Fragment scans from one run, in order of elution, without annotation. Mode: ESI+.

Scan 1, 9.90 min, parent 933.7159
strong (>30%): 845.6310 933.7164 846.6259 915.7051
medium (5-30%): 916.7097 335.2198 653.4733 680.4999 804.6255 764.5949 931.2298 763.5828 847.6356 247.1319

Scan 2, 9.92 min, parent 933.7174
strong (>30%): 845.6268 933.7170 846.6272 915.7050 916.7119 335.2203
medium (5-30%): 680.4990 804.6246 653.4717 635.4606 764.5891 485.3637 793.6001 847.6335

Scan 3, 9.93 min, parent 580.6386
strong (>30%): 578.6537 300.3256 580.6303
medium (5-30%): 324.3599 282.2809 282.3246 268.3034 301.3292 270.3161
weak (<5%): 324.3097 267.2697 296.3263 302.3293 577.6097

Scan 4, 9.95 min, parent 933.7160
strong (>30%): 845.6256 933.7170 846.6321 335.2206 915.7029 804.6215 916.7077
medium (5-30%): 653.4784 680.4902 764.5966 693.5078 805.6189 803.6071 635.4615

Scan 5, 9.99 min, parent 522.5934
strong (>30%): 522.5934
medium (5-30%): 520.5806 282.3123 310.3472 328.3536 270.3163
weak (<5%): 270.2794 239.2362 256.2979 300.3272 212.2372 268.2997 267.2647 271.3194

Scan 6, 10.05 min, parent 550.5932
strong (>30%): 550.5973
medium (5-30%): 296.3280 267.2678 356.3908 534.5941 548.6183 300.3207
weak (<5%): 295.2918 284.3295 324.3528 535.6103 268.2715 298.3134 338.3786

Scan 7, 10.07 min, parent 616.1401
strong (>30%): 616.1380 358.0665 357.0643 239.0938 301.0588 241.0913 240.0961 287.0049 167.0556 356.0669 300.0605 286.0076 302.0584 421.9963

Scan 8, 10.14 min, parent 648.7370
strong (>30%): 648.7339
medium (5-30%): 646.7164
weak (<5%): 340.3932 590.6570 352.3205 282.3154 217.0222 326.3824 349.2859 324.3310 389.4092 300.2949 632.6768 328.3548

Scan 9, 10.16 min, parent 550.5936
strong (>30%): 550.5994 267.2659
medium (5-30%): 356.3865 296.3319 284.3274 297.3319 548.6018 534.6107 285.3329 95.0868 338.3787
weak (<5%): 270.3164 548.5583 535.5859

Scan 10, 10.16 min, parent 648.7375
strong (>30%): 648.7335
medium (5-30%): 646.7203
weak (<5%): 340.3932 323.2002 356.3862 121.1023 233.2184 601.3407 270.3259 312.3586 634.6821 323.3249 498.5699 218.1244

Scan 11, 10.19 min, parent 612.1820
strong (>30%): 609.6721 239.0941 299.0622 355.0670 285.0078 610.6702
medium (5-30%): 303.0225 608.6718 356.0720 357.0605 167.0531 419.9882 300.0586 221.0854

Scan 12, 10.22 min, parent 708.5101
strong (>30%): 551.3270 495.2644 607.3900 663.4517 552.3333 608.3940 496.2661
medium (5-30%): 664.4534 439.2028 553.3348 440.2092 609.3981 497.2713
weak (<5%): 665.4543

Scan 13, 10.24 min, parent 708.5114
strong (>30%): 495.2643 551.3280 607.3903 663.4551 552.3291 496.2686
medium (5-30%): 608.3958 664.4558 439.2019 497.2686 609.3978 553.3314 665.4611
weak (<5%): 383.1389

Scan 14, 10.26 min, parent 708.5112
strong (>30%): 495.2663 551.3273 607.3886 496.2676 663.4565
medium (5-30%): 439.2025 552.3317 608.3909 664.4545 497.2709 609.3865 300.3223 553.3300
weak (<5%): 551.2556

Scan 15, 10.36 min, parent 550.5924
strong (>30%): 550.5988
medium (5-30%): 267.2686 296.3306 356.3856 534.5983 300.3298 268.2717
weak (<5%): 284.3354 270.3140 548.6057 282.3134 357.3799 338.3740 297.3371

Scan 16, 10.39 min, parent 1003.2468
strong (>30%): 1003.2465 355.0695 299.0609 359.0288 356.0699
medium (5-30%): 357.0652 371.1008 429.0848 223.0635 373.0975 301.0600 360.0283 372.1023 431.0855

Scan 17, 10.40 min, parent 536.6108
strong (>30%): 536.6102
medium (5-30%): 282.2784
weak (<5%): 284.3300 300.3242 283.2817 281.2941 299.3041 534.5958 285.3333

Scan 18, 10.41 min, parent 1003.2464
strong (>30%): 1003.2496 355.0708 357.0658 359.0301 299.0612
medium (5-30%): 223.0639 356.0658 360.0230 371.1013 429.0879 285.0092 301.0572 372.1002 373.0954

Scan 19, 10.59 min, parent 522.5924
strong (>30%): 522.5970
medium (5-30%): 352.3592 239.2384 520.5793 370.3664 267.2698 270.3169 300.3242 268.2928
weak (<5%): 296.3303 270.2868 371.3725 282.3109 328.3580

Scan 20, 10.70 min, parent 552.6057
strong (>30%): 550.6206 552.6048 356.3875 296.3297
medium (5-30%): 267.2660 300.3269 357.3910 284.3283 534.5953 297.3374 268.2702 282.3167 358.3959
weak (<5%): 298.2967

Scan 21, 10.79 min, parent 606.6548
strong (>30%): 606.6553
medium (5-30%): 267.2699 352.3906
weak (<5%): 296.3339 328.3545 604.6525 323.3288 282.3174 590.6523 284.3346 340.3819 604.5278 341.3928 354.3736

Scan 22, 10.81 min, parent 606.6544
strong (>30%): 606.6528
medium (5-30%): 604.6772 323.3299 267.2734
weak (<5%): 296.3357 590.6617 282.3162 352.3957 356.3910 284.3352 285.3260 591.6567 328.3585 326.3785

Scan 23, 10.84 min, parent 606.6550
strong (>30%): 606.6552
medium (5-30%): 296.3323 267.2693 323.3263
weak (<5%): 352.3970 604.6505 297.3383 282.3174 284.3383 300.3324 328.3590 268.2726 354.3647 235.1336

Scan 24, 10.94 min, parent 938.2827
strong (>30%): 237.0789 355.0718 299.0630 359.0284 429.0847 357.0670 356.0660 371.1018 373.0832 238.0776
medium (5-30%): 223.0641 300.0633 303.0142 430.0902

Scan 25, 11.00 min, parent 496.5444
strong (>30%): 300.3253 494.5670
medium (5-30%): 301.3288 282.3081
weak (<5%): 242.2867 356.3834 240.2642 284.3247 283.3134 301.2958 254.2681 363.7805 203.0279 268.2975

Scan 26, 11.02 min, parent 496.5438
strong (>30%): 300.3247 494.5621
medium (5-30%): 301.3301 282.3175 284.3277
weak (<5%): 496.5426 185.2162 338.3906 356.3938 300.2644

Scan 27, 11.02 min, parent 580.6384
strong (>30%): 578.6465 300.3253 580.6332
medium (5-30%): 301.3268 324.3613 296.3340 267.2641 282.3122 323.3303 338.3831 296.2920
weak (<5%): 284.3258 340.3909 268.2757

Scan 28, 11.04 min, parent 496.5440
strong (>30%): 300.3262 494.5632
medium (5-30%): 301.3261
weak (<5%): 284.3300 268.3011 300.2569 240.2670 282.3174 242.2912 283.3213 296.3360 494.4680

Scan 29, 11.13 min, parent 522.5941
strong (>30%): 522.5939
medium (5-30%): 268.2979 270.3143 520.5756 296.3293
weak (<5%): 300.3272 282.3090 370.3655 267.2682 240.2369 239.2376 506.5657 284.3253 323.3269

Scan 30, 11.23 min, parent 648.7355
strong (>30%): 648.7346
medium (5-30%): 646.7095 328.3546 340.3941
weak (<5%): 590.6607 141.0136 338.3768 354.3732 232.1057 282.3117 352.3804 361.0611 311.3149 222.0509

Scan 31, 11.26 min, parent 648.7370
strong (>30%): 648.7330
medium (5-30%): 646.7277
weak (<5%): 370.3650 323.3175 328.3618 389.1602 233.1230 357.3929 460.4424 373.0089 630.7017 606.6673 300.3152 326.3802

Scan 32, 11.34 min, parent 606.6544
strong (>30%): 606.6519
medium (5-30%): 267.2695 296.3306 352.3919 604.6588 353.3899
weak (<5%): 328.3678 323.3297 284.2916 340.3936 590.6561 312.3615 328.3442 326.3782

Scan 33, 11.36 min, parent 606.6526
strong (>30%): 606.6536
weak (<5%): 604.6782 284.2940 590.6651 267.2668 323.3259 282.3119 328.3519 284.3304 324.3293 352.3867 350.3841 97.0992 297.3347

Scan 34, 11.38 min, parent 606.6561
strong (>30%): 606.6548
medium (5-30%): 352.3876 296.3298 267.2697
weak (<5%): 323.3268 282.3161 604.6719 268.2710 285.3395 590.6641 356.3860 328.3584 284.2990 297.3408

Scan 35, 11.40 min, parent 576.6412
strong (>30%): 576.6426 300.3264 326.3873
medium (5-30%): 270.3109 539.8331 295.2986 323.3354 267.2670 282.3157 284.3323 242.2786 181.0939 297.0947 376.3856

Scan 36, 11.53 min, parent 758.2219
strong (>30%): 299.0616 239.0923 359.0273 167.0559 355.0688 300.0606 225.0428
medium (5-30%): 360.0280 415.0374 503.1078 361.0233 281.0496 429.0871 149.0477

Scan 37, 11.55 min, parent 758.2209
strong (>30%): 299.0623 359.0295 167.0560 239.0936 225.0429 415.0362 300.0631
medium (5-30%): 360.0307 355.0735 429.0880 361.0286 301.0575 149.0451 344.9802

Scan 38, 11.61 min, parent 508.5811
strong (>30%): 508.5815
medium (5-30%): 356.3893
weak (<5%): 256.3019 357.3942 284.3328 272.2953 338.3773 340.3943 506.5784 285.3347 300.3276 339.3832

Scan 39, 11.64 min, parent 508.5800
strong (>30%): 508.5813
medium (5-30%): 356.3889
weak (<5%): 357.3916 284.3312 256.2997 272.2977 506.5684 338.3779 340.3891

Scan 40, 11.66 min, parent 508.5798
strong (>30%): 508.5797
medium (5-30%): 356.3873
weak (<5%): 256.2996 338.3818 357.3900 284.3314 506.5607 272.2938 285.3326 257.3016

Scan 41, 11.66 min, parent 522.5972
strong (>30%): 522.5939
medium (5-30%): 270.3138 282.3135 520.5732 296.3325 268.2951 267.2671 272.3033
weak (<5%): 286.3123 240.2383 256.2961 117.9582 266.2589 356.3857

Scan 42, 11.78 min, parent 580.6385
strong (>30%): 578.6507 300.3260 580.6352
medium (5-30%): 301.3317 284.3326 282.3119 296.3324 340.3977 267.2700
weak (<5%): 295.2950 268.2980 270.3150 326.3449 326.3737

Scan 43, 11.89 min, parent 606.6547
strong (>30%): 606.6559
medium (5-30%): 296.3266 323.3266 590.6537 352.3919 267.2670 328.3564
weak (<5%): 604.6626 604.6891 298.3431 282.3201 353.3728 297.3351 340.3912

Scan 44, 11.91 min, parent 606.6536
strong (>30%): 606.6517
medium (5-30%): 352.3890 590.6593 323.3298
weak (<5%): 284.3324 268.2748 296.3271 604.6465 267.2632 297.3309 356.3835 329.3730 328.3530 300.3374

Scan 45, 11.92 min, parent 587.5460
strong (>30%): 587.5458
medium (5-30%): 340.3954 584.5982 585.3465 353.1597 417.2367 442.9422 413.2278 585.6208 284.3233 505.4117 119.9526 493.9819

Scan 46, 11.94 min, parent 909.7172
strong (>30%): 781.5979 782.6036
medium (5-30%): 909.7235 207.0998 783.6086 501.3519 687.4733 629.4353 526.3487 335.2254
weak (<5%): 527.3634 682.5065 573.3724 612.4059

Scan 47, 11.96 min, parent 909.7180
strong (>30%): 781.5934 782.5973
medium (5-30%): 783.6237 783.5956 909.7208 207.1002 525.3567 526.3516 780.5969 597.4829 109.1039
weak (<5%): 575.5187 502.3598 317.2059

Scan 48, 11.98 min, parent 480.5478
strong (>30%): 480.5486
medium (5-30%): 328.3568
weak (<5%): 356.3902 329.3643 228.2666 284.3334 256.2954 310.3419 478.5428 123.0432 229.2806 257.2939 338.3767 357.3870

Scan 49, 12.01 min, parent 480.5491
strong (>30%): 480.5476
medium (5-30%): 328.3547 356.3865 329.3612
weak (<5%): 228.2660 284.3266 310.3485 256.3026 312.3621 328.3012 478.5192 311.3477 244.2687 448.9203

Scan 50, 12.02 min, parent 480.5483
strong (>30%): 480.5468
medium (5-30%): 328.3578 256.2974
weak (<5%): 284.3284 329.3562 356.3963 310.3454 228.2638 229.2735 226.2439 312.3577 340.3970 272.2757 227.0824

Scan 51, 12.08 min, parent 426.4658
strong (>30%): 356.3897 272.2970 338.3772
medium (5-30%): 300.3265 273.2966 357.3957 339.3924 301.3264 340.3998 357.3470 196.1035 301.3021
weak (<5%): 286.3018 310.3382

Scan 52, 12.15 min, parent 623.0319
strong (>30%): 623.0325 620.7078 540.0080 477.9904
medium (5-30%): 558.0176 475.9932 393.9694 455.9887 413.9737 331.9525 415.9713 457.9811 541.0109 351.9601

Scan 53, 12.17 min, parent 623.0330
strong (>30%): 540.0060 623.0331 477.9902 620.7092
medium (5-30%): 558.0129 393.9711 475.9962 415.9747 455.9861 413.9722 541.0103 351.9622 289.9449 331.9580

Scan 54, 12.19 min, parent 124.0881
strong (>30%): 124.0865
medium (5-30%): 107.0604 108.0701

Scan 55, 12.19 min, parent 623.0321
strong (>30%): 623.0327 540.0078 477.9904 620.7072 558.0164
medium (5-30%): 475.9969 393.9725 455.9860 413.9727 331.9542 415.9711 541.0062 351.9598 353.9525

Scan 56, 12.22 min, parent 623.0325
strong (>30%): 623.0334 540.0064 477.9889 558.0172
medium (5-30%): 393.9703 455.9882 620.7019 475.9930 331.9535 351.9601 413.9754 289.9438 415.9756 541.0079

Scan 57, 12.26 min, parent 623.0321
strong (>30%): 540.0045 623.0311 477.9873
medium (5-30%): 558.0140 455.9866 475.9938 393.9667 331.9519 351.9589 413.9766 415.9720 541.0027 620.7123 289.9468

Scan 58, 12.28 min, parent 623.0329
strong (>30%): 540.0049 623.0328 477.9897 558.0141
medium (5-30%): 455.9863 393.9706 475.9972 413.9722 331.9552 415.9739 541.0055 351.9585 216.9242 353.9558

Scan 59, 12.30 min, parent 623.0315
strong (>30%): 540.0046 623.0311 477.9879 558.0173
medium (5-30%): 475.9925 393.9689 455.9862 415.9696 413.9777 351.9556 541.0098 331.9509 457.9829 289.9453

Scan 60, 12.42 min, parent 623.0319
strong (>30%): 540.0054 623.0312 477.9893 558.0161
medium (5-30%): 393.9699 455.9852 475.9930 415.9715 413.9759 541.0090 331.9520 351.9619 269.9370 289.9423

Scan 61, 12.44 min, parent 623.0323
strong (>30%): 540.0059 623.0331 477.9894 558.0172
medium (5-30%): 393.9691 475.9922 455.9878 415.9727 413.9764 541.0082 331.9545 351.9580 289.9414 457.9797

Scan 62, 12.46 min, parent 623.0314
strong (>30%): 540.0068 623.0325 477.9898 558.0166
medium (5-30%): 393.9700 475.9925 455.9873 413.9756 415.9711 541.0075 331.9528 351.9579 289.9431 457.9797

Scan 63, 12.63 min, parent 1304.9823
strong (>30%): 701.9676 703.9673
medium (5-30%): 1304.9795 622.0293 683.9505 702.9630 705.9854 711.9667 685.9292 712.9576 623.0359 774.9175 704.9933 1146.6062

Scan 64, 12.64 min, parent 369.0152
strong (>30%): 355.9495 124.0889 100.9744 291.9358 320.9968 250.9276 307.9938 337.2089 339.2141 351.9661 202.8881 244.9417 109.0684 297.9816

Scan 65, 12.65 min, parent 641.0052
strong (>30%): 602.0276
medium (5-30%): 622.0285 603.0455 250.9385 518.0089 637.9665 540.0269 601.9454 550.5511 562.0043 177.0267 526.7083 564.4364 373.9943

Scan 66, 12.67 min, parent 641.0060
strong (>30%): 602.0190
medium (5-30%): 622.0352 641.0036 603.0360 540.0107 546.7239 525.7476 573.8573 431.1331 555.3430 501.2216 488.0667 385.8394 482.9699

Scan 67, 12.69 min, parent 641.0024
strong (>30%): 602.0223
medium (5-30%): 641.0026 604.0284 622.0076 539.9984
weak (<5%): 623.0330 517.7931 542.0151 547.8699 582.0132 454.3784 534.6770 579.8350 601.7524

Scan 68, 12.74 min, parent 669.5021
strong (>30%): 622.0296 602.0240
medium (5-30%): 539.9971 623.0302 603.0412 624.0248 648.9890
weak (<5%): 525.1954 603.8073 615.2584 640.9895 659.9863 561.9925 640.9597

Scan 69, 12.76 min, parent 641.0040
strong (>30%): 602.0260
medium (5-30%): 640.9996 622.0244 603.0254 582.0119
weak (<5%): 562.0060 518.0088 269.9276 604.0318 621.8943 492.8298 336.9413 546.6561 266.9128

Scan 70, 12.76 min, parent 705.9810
strong (>30%): 644.0070 602.0246 705.9810
medium (5-30%): 645.0117 622.0316 685.9949 562.0252 518.0142 289.9371 507.7726 582.0153 622.6830 295.1176 266.9119

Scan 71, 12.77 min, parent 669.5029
strong (>30%): 622.0280 602.0211
medium (5-30%): 623.0311 603.0247 641.0196 540.0177 492.4105 641.4921 135.0031 646.9977 624.0642 362.3008 421.8858 364.0278

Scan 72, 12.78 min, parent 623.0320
strong (>30%): 540.0058 623.0314 477.9888 558.0152
medium (5-30%): 475.9941 393.9710 455.9860 413.9768 415.9730 331.9544 541.0094 351.9602 457.9821 289.9424

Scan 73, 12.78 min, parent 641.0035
strong (>30%): 602.0230
medium (5-30%): 603.0253 582.0198 538.0027
weak (<5%): 604.0250 249.9646 539.9983 622.0287 145.1066 488.7343 518.0107 301.2190 278.9025 189.9580

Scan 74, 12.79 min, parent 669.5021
strong (>30%): 622.0244 602.0284
medium (5-30%): 623.0383 540.0038 641.0107 641.5259 648.4890 558.0275 603.0330 541.0092 519.9920 227.9598 477.9934 648.9402

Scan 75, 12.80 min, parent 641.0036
strong (>30%): 602.0240
medium (5-30%): 603.0245 540.0057 517.9965 582.0175 622.0314 641.0064
weak (<5%): 527.8775 310.9934 637.9500 456.9792 290.9242 562.0153 493.4700

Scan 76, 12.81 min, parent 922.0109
strong (>30%): 922.0151
medium (5-30%): 622.0371 623.0366 492.9863 358.0407 808.1849 299.1970 639.7670 724.9907 492.9283 906.3129

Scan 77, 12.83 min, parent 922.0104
strong (>30%): 922.0115 622.0319
medium (5-30%): 789.9949 522.6967 746.9253 225.9360 478.8664 526.8687 499.7667 315.1248
weak (<5%): 283.0477 295.9097 310.8943 656.3835

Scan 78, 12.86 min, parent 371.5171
strong (>30%): 247.9314 265.9411 269.9316 296.9462 100.9720 338.9463
medium (5-30%): 331.9534 276.9831 313.9470 227.9946 186.9653 157.0021 243.9416 328.9879

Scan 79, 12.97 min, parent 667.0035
strong (>30%): 622.0336 602.0225
medium (5-30%): 623.0212 540.0045 641.0212 621.9724 649.9709 582.0494
weak (<5%): 541.0229 602.8848 414.9526 413.9706 519.9969 603.0333

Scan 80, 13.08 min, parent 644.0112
strong (>30%): 602.0274 644.0084
medium (5-30%): 518.0017 637.9772 641.0137 393.9680 603.0293 582.0189 287.9450 352.9543 455.9818 329.9491 542.0094 601.9323

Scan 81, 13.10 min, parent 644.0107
strong (>30%): 602.0249 644.0089
medium (5-30%): 582.0231 603.0273 637.9818 561.9977 316.9645 540.0087 331.9638 478.0009 619.9607 538.0118 641.0060 604.0310

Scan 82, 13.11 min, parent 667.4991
strong (>30%): 622.0222 602.0306
medium (5-30%): 623.0213 603.0278 540.0153 475.9821 558.0069 413.9739 415.9681 477.9880 352.9483 250.9400 285.0309 239.1076

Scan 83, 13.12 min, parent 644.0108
strong (>30%): 602.0231 644.0176
medium (5-30%): 603.0302 393.9752 582.0126 639.9758 434.9760 517.9885 539.9944 310.9893 519.0194 210.9266 400.8408 264.0581

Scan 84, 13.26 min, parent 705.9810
strong (>30%): 644.0104
medium (5-30%): 602.0249 645.0185 704.0049 622.0188 637.9792
weak (<5%): 685.9892 332.9938 614.0010 428.9677 149.0114 581.9986 644.9686 472.4559

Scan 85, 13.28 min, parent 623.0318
strong (>30%): 540.0052 623.0314 477.9885 558.0163
medium (5-30%): 393.9689 475.9940 455.9855 413.9763 415.9718 331.9536 541.0086 351.9585 457.9825 289.9436

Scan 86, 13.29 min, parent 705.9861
strong (>30%): 644.0158 705.9778 602.0162
medium (5-30%): 645.0040 622.0227 603.0426 646.0195 540.0057 685.9856 678.0045 582.0045 175.0372 639.9631 657.9999

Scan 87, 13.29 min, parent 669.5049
strong (>30%): 622.0234
medium (5-30%): 602.0264 623.0284 641.0011 239.0946 648.9843 540.0129 241.0233
weak (<5%): 526.9089 476.1388 545.8408 478.0078 568.9331 475.7818

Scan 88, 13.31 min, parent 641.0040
strong (>30%): 602.0207
medium (5-30%): 603.0228 641.0031
weak (<5%): 601.9377 582.0223 517.9973 604.0309 539.9900 635.9835 206.9716 637.9604

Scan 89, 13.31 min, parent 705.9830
strong (>30%): 644.0103 602.0233 705.9762
medium (5-30%): 582.0145 645.0396 645.0013 603.0245 685.9802 703.9894 622.0120 644.9589 561.9904 439.0680 161.0481

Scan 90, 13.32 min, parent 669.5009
strong (>30%): 622.0336 602.0225
medium (5-30%): 641.0002 623.0466 540.0076 488.7523 477.9942 582.0216
weak (<5%): 123.0045 477.8888 648.9922 611.9307 558.0212

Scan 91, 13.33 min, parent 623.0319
strong (>30%): 540.0065 623.0321 477.9896 558.0175
medium (5-30%): 393.9700 475.9936 455.9871 413.9761 415.9714 331.9536 541.0090 351.9597 289.9427 457.9813

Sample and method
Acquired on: maXis
Study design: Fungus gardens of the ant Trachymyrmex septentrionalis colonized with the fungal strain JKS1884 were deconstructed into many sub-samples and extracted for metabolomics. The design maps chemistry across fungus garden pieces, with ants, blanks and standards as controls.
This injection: run type: blank; method: C18 reverse phase, ESI positive, maXis Q-TOF
Study: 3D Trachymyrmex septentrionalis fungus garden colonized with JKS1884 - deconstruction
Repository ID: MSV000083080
